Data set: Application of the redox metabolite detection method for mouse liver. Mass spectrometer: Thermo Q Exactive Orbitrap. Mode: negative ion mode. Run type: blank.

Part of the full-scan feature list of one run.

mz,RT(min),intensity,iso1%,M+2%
416.854,17.22,1.4e4,-,-
353.201,17.22,1.3e4,-,-
208.954,17.22,1.2e4,-,-
173.118,17.22,1.2e4,-,-
223.077,17.22,1.2e4,-,-
211.134,17.25,2.0e4,-,-
112.999,17.25,2.0e4,-,-
94.030,17.25,1.6e4,-,-
446.820,17.25,1.4e4,-,-
166.044,17.25,1.4e4,-,-
221.155,17.25,1.3e4,-,-
272.884,17.25,1.2e4,-,-
428.827,17.25,1.2e4,-,-
270.893,17.25,1.2e4,-,-
153.092,17.27,2.3e4,-,-
268.925,17.27,2.0e4,-,-
372.067,17.27,1.2e4,-,-
221.182,17.30,2.2e4,-,-
388.855,17.30,1.9e4,-,-
234.933,17.30,1.8e4,-,-
168.013,17.30,1.8e4,-,-
416.842,17.30,1.7e4,-,-
151.051,17.30,1.7e4,-,-
212.075,17.30,1.6e4,-,-
236.174,17.30,1.4e4,-,-
114.952,17.30,1.3e4,-,-
337.868,17.30,1.2e4,-,-
331.000,17.30,1.2e4,-,-
292.192,17.30,1.2e4,-,-
145.087,17.32,1.8e4,-,-
116.035,17.32,1.8e4,-,-
192.103,17.32,1.5e4,-,-
197.155,17.32,1.5e4,-,-
167.108,17.32,1.3e4,-,-
170.082,17.32,1.3e4,-,-
113.036,17.35,2.1e4,-,-
316.884,17.35,1.6e4,-,-
163.077,17.35,1.4e4,-,-
164.940,17.35,1.3e4,-,-
201.077,17.35,1.3e4,-,-
